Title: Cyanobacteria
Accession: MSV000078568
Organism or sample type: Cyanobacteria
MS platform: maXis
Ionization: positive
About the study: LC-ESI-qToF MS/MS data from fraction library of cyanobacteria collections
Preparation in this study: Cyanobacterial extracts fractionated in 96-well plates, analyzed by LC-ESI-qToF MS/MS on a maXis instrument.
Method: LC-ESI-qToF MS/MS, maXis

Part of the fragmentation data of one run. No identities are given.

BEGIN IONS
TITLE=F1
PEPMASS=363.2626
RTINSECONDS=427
181.1044 15
190.0961 100
193.0790 30
194.0842 15
273.1433 29
286.3031 19
298.1825 28
301.2163 20
302.2224 15
307.7055 19
323.1909 84
324.1917 32
341.2050 43
342.2073 22
344.3123 16
345.2559 16
361.1505 17
361.2338 43
END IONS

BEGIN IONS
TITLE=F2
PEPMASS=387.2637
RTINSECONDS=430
109.1017 10
131.0829 10
215.1397 11
216.1119 18
245.1059 11
256.1478 14
257.1124 100
258.1145 24
259.1687 10
288.1768 10
320.3315 11
339.2077 13
344.2853 12
354.2502 10
367.2358 19
385.1800 26
385.2323 97
385.2885 31
END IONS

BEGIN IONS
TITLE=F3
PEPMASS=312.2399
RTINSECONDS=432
121.9717 73
131.9931 60
147.1158 60
148.9732 65
163.1053 73
165.1210 71
172.9484 73
183.0003 62
183.1350 67
189.1689 71
202.1719 75
267.2249 68
271.1600 87
280.1648 78
283.0606 70
293.2499 63
294.2464 100
309.2296 68
END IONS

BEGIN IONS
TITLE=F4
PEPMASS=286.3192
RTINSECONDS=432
99.0811 66
114.1291 72
145.0757 100
172.0282 81
208.2075 68
209.1045 77
218.1102 79
222.1767 70
229.1641 70
257.2210 83
268.2956 77
274.1342 83
284.2914 59
284.3254 68
END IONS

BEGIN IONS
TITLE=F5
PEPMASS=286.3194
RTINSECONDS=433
126.9813 58
160.9861 56
163.1500 61
193.9928 68
213.0950 66
220.9385 58
227.1440 66
235.1262 59
240.1304 56
241.2018 56
243.0694 72
245.1249 58
248.2447 62
261.0854 56
268.2928 59
283.2082 56
284.2991 100
284.3336 92
END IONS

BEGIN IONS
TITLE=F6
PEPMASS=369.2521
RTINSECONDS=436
133.1001 54
135.1215 53
152.1065 47
181.0965 49
187.0833 55
191.0654 45
197.1269 49
209.0846 49
215.0729 53
217.1181 54
225.1745 51
289.1578 49
293.2165 47
351.3048 61
353.1614 46
353.2420 78
354.3331 62
367.2206 100
END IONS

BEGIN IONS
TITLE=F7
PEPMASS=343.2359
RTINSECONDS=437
88.0092 6
109.0982 4
127.1114 4
131.1326 4
133.1034 5
135.1169 5
141.0715 4
147.1129 4
151.1042 4
161.1023 5
165.1212 4
182.1104 4
191.1452 4
273.1797 4
305.2399 7
332.3769 4
341.2080 100
341.2596 18
END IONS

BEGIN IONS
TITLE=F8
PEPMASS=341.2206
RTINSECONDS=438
159.1130 28
161.1321 35
207.0999 43
284.2101 29
301.2079 38
305.2451 51
323.1963 100
324.1923 56
339.2419 28
END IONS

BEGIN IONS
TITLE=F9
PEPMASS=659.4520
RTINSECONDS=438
207.0933 1
323.1953 3
338.2319 2
341.2064 100
342.2092 23
343.2171 6
344.2096 1
345.2374 5
359.2175 21
360.2200 5
382.2371 1
END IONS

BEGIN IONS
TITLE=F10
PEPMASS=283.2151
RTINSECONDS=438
95.0824 71
131.1071 78
163.1063 75
165.1206 73
168.8525 69
169.1061 88
170.1040 73
181.1066 85
184.0839 76
199.1051 76
209.9482 69
235.2018 76
241.2163 90
245.2239 73
263.1340 69
263.2340 100
267.2601 69
281.1444 71
END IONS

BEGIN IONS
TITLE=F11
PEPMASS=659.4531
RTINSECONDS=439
323.1974 1
337.2330 1
341.2073 100
342.2096 21
343.2165 3
345.2386 2
359.2167 21
360.2204 6
END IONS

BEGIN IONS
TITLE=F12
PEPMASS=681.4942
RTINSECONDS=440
217.1512 5
235.1275 21
275.1578 15
341.2050 11
343.2207 9
345.2364 15
346.2407 5
359.2176 6
360.2259 12
361.2321 38
362.2340 16
363.1886 26
363.2479 100
364.1909 7
364.2521 32
365.2571 5
366.2437 6
369.2425 6
END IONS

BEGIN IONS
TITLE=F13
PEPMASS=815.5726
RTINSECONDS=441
285.1436 6
323.1941 6
338.2338 5
341.2072 100
342.2103 19
359.2178 19
360.2195 10
437.2646 34
438.2704 13
439.2679 6
495.3100 4
497.3209 53
498.3237 13
499.3386 7
515.3327 12
656.9285 5
665.9269 8
666.4342 5
END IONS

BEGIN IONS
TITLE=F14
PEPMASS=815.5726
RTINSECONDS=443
341.2065 56
342.2094 12
343.2155 4
345.2391 3
359.2169 19
360.2181 5
437.2641 26
438.2658 7
495.3093 4
497.3224 100
498.3266 26
499.3327 17
500.3394 3
515.3340 20
516.3337 6
665.4196 8
665.9271 4
693.3963 3
END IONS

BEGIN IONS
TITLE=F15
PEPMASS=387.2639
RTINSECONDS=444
129.0665 12
159.1151 13
178.0936 20
201.1261 8
207.1032 8
215.1368 20
233.1069 13
258.1528 10
259.1292 100
260.1301 16
301.2117 9
303.2169 8
321.2451 10
343.1330 11
347.1794 9
369.2426 27
376.3151 9
385.2802 10
END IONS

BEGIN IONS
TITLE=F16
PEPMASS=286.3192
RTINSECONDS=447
132.0824 4
153.0604 5
153.1368 6
173.1396 4
185.1283 6
202.1070 6
208.9637 5
220.9326 6
227.1574 7
231.1330 5
233.1284 7
247.8968 5
256.1243 5
261.1272 5
269.2985 5
271.2454 5
284.2917 5
284.3303 100
END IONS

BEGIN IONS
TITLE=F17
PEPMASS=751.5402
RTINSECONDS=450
179.0735 14
302.2246 8
369.2388 8
378.2372 9
385.2308 14
387.2488 100
388.2522 27
389.2543 13
409.2309 8
433.2352 8
448.2569 8
449.2632 9
450.2712 10
451.3046 15
462.3224 8
463.1273 8
710.4225 8
749.4410 8
END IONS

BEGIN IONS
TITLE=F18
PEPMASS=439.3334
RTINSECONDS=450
95.0827 48
145.1020 52
157.0988 100
181.0965 47
185.1311 59
201.1615 51
209.1307 80
213.1652 85
225.1611 73
226.1732 65
253.1910 49
263.1898 51
267.1732 49
270.1943 48
339.2632 58
357.1701 77
361.2188 60
405.3338 69
END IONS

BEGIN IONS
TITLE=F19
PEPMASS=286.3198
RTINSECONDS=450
113.1300 20
201.0925 16
256.2518 23
265.1307 18
267.2285 17
268.2544 19
284.2890 20
284.3288 100
END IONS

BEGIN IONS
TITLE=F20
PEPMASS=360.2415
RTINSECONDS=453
105.0711 49
135.1145 44
136.0880 57
151.0345 100
168.1039 46
191.1044 79
203.8169 42
217.1562 43
233.1142 79
274.2367 50
284.2073 49
284.3281 46
298.2755 43
300.2622 46
301.2157 64
302.2278 46
319.2278 57
341.2043 43
END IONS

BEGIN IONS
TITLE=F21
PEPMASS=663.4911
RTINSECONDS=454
193.0873 5
207.1063 5
213.1438 4
247.0827 4
326.2444 14
328.2350 7
338.2484 5
341.2183 10
342.2023 7
343.2170 5
345.2402 6
359.2104 4
360.2279 100
360.2926 4
361.1053 5
361.2324 32
362.2336 11
641.8080 5
END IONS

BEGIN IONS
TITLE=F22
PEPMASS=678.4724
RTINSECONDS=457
154.0125 4
175.0701 4
211.9263 4
256.1689 3
338.2477 10
339.2503 5
340.2568 5
341.2137 5
343.2250 3
345.2010 24
345.2394 6
346.2071 5
360.2293 100
361.2335 24
362.2368 5
604.2099 4
645.6260 3
656.0353 3
END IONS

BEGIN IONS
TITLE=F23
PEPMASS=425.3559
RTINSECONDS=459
119.0828 45
142.0735 67
145.0987 76
147.1140 94
159.1165 69
161.1298 58
171.1175 44
173.1298 82
189.1591 56
201.1644 54
255.2063 56
293.2223 54
347.2678 54
365.2809 88
366.2868 81
383.2968 100
391.3284 68
407.3320 79
END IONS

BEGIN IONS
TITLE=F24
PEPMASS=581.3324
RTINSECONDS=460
174.1411 45
202.8060 45
252.1890 44
293.0862 47
348.2663 44
349.2179 46
421.2436 52
422.2430 79
424.8896 45
465.2415 54
479.2589 90
494.2595 87
495.2764 67
496.2910 94
497.2803 46
501.3454 45
553.2855 63
554.2873 100
END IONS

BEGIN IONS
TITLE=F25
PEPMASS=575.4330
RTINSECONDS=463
109.0287 65
149.1333 62
209.1386 68
225.0753 67
227.1703 92
235.1286 59
247.1351 75
263.1954 75
285.1871 59
289.8512 84
306.1949 68
339.1997 70
370.2501 67
373.9320 100
406.7282 56
415.2014 73
465.2955 68
516.3226 57
END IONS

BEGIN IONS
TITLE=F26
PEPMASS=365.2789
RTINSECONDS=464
149.0914 100
193.0810 40
193.1145 16
222.1568 58
223.1638 22
251.1590 16
263.1602 75
264.1601 22
280.1618 19
291.1916 44
297.1765 20
321.2410 18
325.2131 46
331.2582 21
347.2524 49
362.2574 19
363.1900 19
363.2522 32
END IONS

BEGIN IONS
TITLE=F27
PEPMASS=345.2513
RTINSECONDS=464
95.0864 31
133.0975 23
144.0967 27
149.1286 28
181.1497 29
188.1462 24
203.0500 29
211.1644 25
233.1523 40
263.1440 23
278.2360 23
295.2063 24
297.1073 28
307.2646 81
317.1758 27
327.1971 24
338.7091 26
343.2211 100
END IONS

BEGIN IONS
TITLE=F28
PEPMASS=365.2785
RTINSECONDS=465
149.0908 11
177.1231 12
222.1577 6
223.1289 8
235.1303 6
249.1796 5
250.1826 6
263.1599 100
264.1633 7
277.1765 6
289.2520 5
291.1924 19
325.2082 7
326.2472 6
347.2507 11
362.2699 12
363.1815 13
363.2596 16
END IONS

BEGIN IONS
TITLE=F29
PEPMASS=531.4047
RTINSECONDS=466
175.1459 62
183.1158 60
246.1069 67
270.3113 90
283.9416 82
304.2339 67
307.1361 75
375.2612 75
381.1719 88
388.1830 62
427.2767 83
446.2519 65
464.3174 73
490.2968 73
493.2673 67
512.3145 62
529.2914 100
529.3560 70
END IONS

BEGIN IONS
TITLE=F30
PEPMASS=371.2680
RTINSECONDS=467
119.0479 11
121.0980 11
159.0720 13
187.0309 24
213.1703 12
226.2502 12
245.1054 12
257.1118 14
269.0363 11
273.1030 11
314.1835 13
331.1757 11
337.7349 11
351.2327 13
355.2248 17
369.1645 19
369.2372 100
369.2867 23
END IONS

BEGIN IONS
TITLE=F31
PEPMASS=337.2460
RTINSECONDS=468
116.0673 6
149.0902 13
179.0979 7
193.1216 9
194.1302 17
200.1046 10
223.2051 6
235.1292 100
236.1309 12
256.1694 14
257.1664 7
263.1620 6
283.1748 6
301.2886 7
306.2440 7
308.2546 6
319.2242 8
335.2462 10
END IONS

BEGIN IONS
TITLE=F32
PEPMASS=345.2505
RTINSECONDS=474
91.0523 51
149.1286 56
151.1112 48
155.1083 49
172.0802 65
173.0869 55
176.1615 59
189.0837 51
195.1195 51
204.1860 50
243.0844 48
269.1444 55
289.0929 49
328.3640 62
338.1780 56
342.1904 49
343.2181 100
343.2719 66
END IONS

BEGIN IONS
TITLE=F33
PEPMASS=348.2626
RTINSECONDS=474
113.0978 60
147.1114 100
148.1190 55
153.0526 63
198.1980 60
200.1531 96
210.1790 82
215.1861 61
247.1994 60
249.1844 57
249.9151 56
257.2237 55
278.8930 56
282.0998 69
291.0316 55
302.2166 75
331.2622 87
335.2956 83
END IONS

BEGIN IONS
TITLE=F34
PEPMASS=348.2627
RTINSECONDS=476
111.1192 65
119.0829 92
123.1151 52
131.0845 62
142.1568 62
146.0506 60
179.1409 79
187.1484 58
189.1222 56
208.1127 74
210.1811 81
249.1414 60
266.2399 60
289.9229 65
314.1595 62
323.1233 54
341.7086 58
346.2429 100
END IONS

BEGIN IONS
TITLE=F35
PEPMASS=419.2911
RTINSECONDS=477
133.1007 61
137.0762 58
148.9438 57
173.0921 84
187.0774 76
201.1399 69
343.2537 69
350.2650 82
359.1619 61
363.2028 58
379.2241 96
382.2024 77
402.2650 66
416.2766 100
416.7764 64
417.1668 71
417.2641 87
417.3070 80
END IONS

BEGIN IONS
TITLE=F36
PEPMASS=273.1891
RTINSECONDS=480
106.0710 11
181.2006 11
189.1577 11
211.2112 19
212.2058 9
213.1880 11
213.2084 11
229.2193 32
230.2193 100
231.2206 11
235.0709 14
236.2105 17
248.2274 44
257.1889 12
271.2333 10
END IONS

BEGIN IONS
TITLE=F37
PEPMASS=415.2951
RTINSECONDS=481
174.0100 40
193.1036 39
208.1212 37
217.1323 46
247.1792 39
262.1699 41
284.1497 41
284.2202 47
287.2313 37
325.2088 56
335.2819 39
347.2475 47
348.2398 36
371.2567 60
372.2870 47
374.2575 54
398.3229 61
413.2613 100
END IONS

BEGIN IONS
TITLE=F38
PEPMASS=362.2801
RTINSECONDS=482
109.1038 24
143.1023 14
148.1242 12
158.9645 16
163.0736 14
167.0602 13
187.1431 15
194.1285 14
207.0981 100
211.1155 12
227.9575 15
285.1675 16
299.1249 14
301.1404 13
319.1465 13
342.1689 19
352.2079 14
360.2299 59
END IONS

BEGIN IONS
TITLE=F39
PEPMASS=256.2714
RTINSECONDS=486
108.9000 63
109.1037 69
133.0815 64
135.0819 95
158.1448 66
184.0626 63
187.0776 61
189.9662 66
190.1198 100
195.1724 82
213.0951 61
213.9967 66
229.1278 66
233.0308 61
237.1782 63
237.2150 64
254.0671 61
254.2384 81
END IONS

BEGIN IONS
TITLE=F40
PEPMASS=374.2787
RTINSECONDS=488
117.0651 30
146.9806 32
177.1512 32
188.1030 30
199.1130 30
207.1119 30
236.1190 36
247.8245 30
249.1580 32
263.0959 29
269.1905 30
269.2330 30
279.2298 30
297.1797 33
331.0461 32
341.1865 33
371.2567 99
372.2527 100
END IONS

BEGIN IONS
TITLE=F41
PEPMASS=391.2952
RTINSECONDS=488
105.0649 54
109.0809 47
157.1004 50
178.1699 52
187.1158 57
195.1031 44
220.1698 49
248.1588 47
262.1772 82
263.1808 49
267.1685 100
290.1894 63
323.1918 76
330.2137 56
332.2242 45
357.2878 55
379.3096 51
389.2694 78
END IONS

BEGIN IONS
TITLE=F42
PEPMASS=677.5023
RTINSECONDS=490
137.0600 9
247.1321 9
288.9304 10
316.7929 9
331.2569 11
332.2599 7
362.2685 18
371.2483 12
372.2584 12
373.2256 8
373.2859 7
374.2649 100
374.3210 8
375.2686 31
376.2806 8
507.2813 7
613.1057 7
675.8072 9
END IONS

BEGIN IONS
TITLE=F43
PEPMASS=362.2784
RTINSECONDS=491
86.0446 24
105.0689 22
107.0840 22
133.1044 23
145.0971 21
149.1286 29
159.1174 26
167.0600 24
195.0862 26
201.0413 22
233.1854 48
264.2397 22
303.2239 32
308.7325 23
325.2125 100
360.1408 22
360.2973 23
360.7340 22
END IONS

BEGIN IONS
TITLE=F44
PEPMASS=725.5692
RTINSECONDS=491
233.1857 1
362.2606 1
369.2363 2
371.2516 5
372.2548 1
374.2646 100
375.2675 18
376.2785 15
377.2817 3
378.2854 1
378.3523 1
387.2426 2
END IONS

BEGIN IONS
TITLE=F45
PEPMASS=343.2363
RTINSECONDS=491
127.0820 10
131.0867 11
147.1141 16
149.1322 10
179.1099 10
243.2117 15
257.2281 10
296.2596 18
303.2305 100
304.2329 23
305.2369 9
305.6869 9
322.2328 12
325.2085 12
340.2823 9
341.2050 11
341.2853 19
341.3516 14
END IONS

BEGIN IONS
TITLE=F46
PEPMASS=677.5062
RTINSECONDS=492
371.2574 1
372.2588 3
374.2642 100
375.2672 26
376.2788 19
377.2800 9
378.2893 1
END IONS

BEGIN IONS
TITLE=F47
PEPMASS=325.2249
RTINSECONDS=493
95.0828 54
132.0871 54
133.1028 52
135.0834 77
137.1280 49
141.1260 59
175.1438 52
193.1981 66
196.0860 52
227.1892 62
230.1991 55
247.1642 51
279.2678 70
285.2793 56
287.2354 52
305.2316 51
323.1944 100
323.2567 51
END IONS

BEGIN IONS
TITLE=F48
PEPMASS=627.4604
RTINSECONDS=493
121.0985 2
196.9482 2
248.1697 2
302.1831 2
323.1861 3
323.2581 2
325.0696 2
325.2124 100
325.2902 2
326.0716 2
326.2148 24
327.2191 5
327.2695 2
343.2246 34
344.2245 11
366.2479 3
625.3262 2
625.3981 2
END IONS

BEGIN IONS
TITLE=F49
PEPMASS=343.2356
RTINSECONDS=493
109.1039 12
110.0227 9
134.1055 9
145.0975 8
157.0957 9
161.1378 9
163.0713 10
169.0938 13
194.1244 9
215.1197 10
221.1488 10
233.1563 12
243.2084 10
303.2314 100
303.8010 9
304.2351 25
325.2110 24
331.2169 9
END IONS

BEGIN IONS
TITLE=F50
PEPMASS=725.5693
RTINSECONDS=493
124.1068 2
268.0720 1
291.1584 1
297.0532 2
362.6920 2
371.2580 10
372.2617 2
373.2287 2
373.2707 3
374.2658 100
375.2707 25
376.2798 31
377.2836 5
415.3003 2
428.3525 2
435.1682 2
451.1439 2
643.3322 2
END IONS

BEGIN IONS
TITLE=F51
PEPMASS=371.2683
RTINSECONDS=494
133.1001 77
155.1409 83
157.1081 98
202.1637 77
215.1109 88
228.1862 92
234.0198 98
237.1052 81
297.2247 75
311.1510 100
313.1871 79
328.2279 77
328.2640 81
330.1997 98
353.2812 81
354.2604 79
355.2818 79
356.8780 79
END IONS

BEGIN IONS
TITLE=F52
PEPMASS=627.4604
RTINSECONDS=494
115.9010 8
143.1072 6
153.0515 8
197.1326 6
202.1779 8
227.1831 6
323.1918 9
325.2128 100
326.2163 31
343.2216 27
344.2230 25
371.2536 11
373.2094 8
388.2744 8
397.2599 9
464.2287 8
512.8793 7
515.2666 7
END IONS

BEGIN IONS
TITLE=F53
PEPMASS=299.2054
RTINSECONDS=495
139.1128 29
143.0999 42
149.0802 30
149.0996 26
164.1470 27
173.1291 35
213.1854 26
219.2113 37
220.2121 57
223.2163 25
237.2198 32
238.2216 100
254.1086 33
255.2245 37
256.2444 26
257.0950 25
296.3225 31
297.2554 31
END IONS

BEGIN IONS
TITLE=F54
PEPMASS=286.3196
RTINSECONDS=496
131.0846 75
179.1330 73
183.1189 77
187.0805 90
188.1683 79
201.0048 73
208.0927 100
225.1325 98
229.0226 100
252.1453 75
267.1778 60
267.2118 62
268.2983 71
284.2893 83
284.3313 81
END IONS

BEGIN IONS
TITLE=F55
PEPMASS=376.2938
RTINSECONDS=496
121.0655 6
123.0799 5
133.0609 5
151.0714 5
152.1089 6
161.0946 5
195.1059 5
197.1938 5
206.0992 5
206.1306 5
267.1306 7
293.1760 7
299.1972 9
305.1690 5
311.1881 7
342.2242 5
360.2962 7
374.2656 100
END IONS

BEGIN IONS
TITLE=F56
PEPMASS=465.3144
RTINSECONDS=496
107.8496 82
129.0666 72
155.0887 77
163.0660 77
177.0400 77
179.0664 69
233.1890 79
246.0543 89
286.1970 80
295.8979 69
319.2248 77
363.2723 69
364.2826 100
397.2754 75
422.3260 75
441.7484 100
442.2798 69
463.3044 72
END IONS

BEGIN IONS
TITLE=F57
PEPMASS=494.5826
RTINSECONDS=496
99.0415 65
126.0342 57
136.9856 55
157.0780 59
167.1014 55
179.0638 53
223.1271 53
226.1640 52
279.1230 55
299.2110 58
362.2709 90
365.7531 54
414.3146 54
443.2263 52
451.3243 100
453.2942 90
455.3086 69
491.3335 53
END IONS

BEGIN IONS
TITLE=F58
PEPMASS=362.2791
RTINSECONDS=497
235.1275 100
236.1310 28
275.1585 26
325.2164 47
END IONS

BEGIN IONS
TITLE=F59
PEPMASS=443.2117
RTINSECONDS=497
107.0853 35
109.0983 34
147.0789 63
159.1200 35
187.0706 100
209.1361 43
212.1490 36
215.1372 34
333.1715 39
342.2313 37
343.2888 44
362.2632 63
363.2670 90
364.2667 41
368.1931 34
384.3538 36
404.1971 36
441.2797 87
END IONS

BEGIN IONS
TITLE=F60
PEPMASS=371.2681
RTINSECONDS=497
104.9955 63
122.1035 81
146.0963 59
154.9424 74
157.0978 67
169.0961 67
226.8678 58
247.1575 63
268.2279 66
273.1972 71
274.1774 60
285.2108 59
293.1820 100
310.0665 59
311.1835 78
321.1906 63
337.0337 70
347.2795 68
END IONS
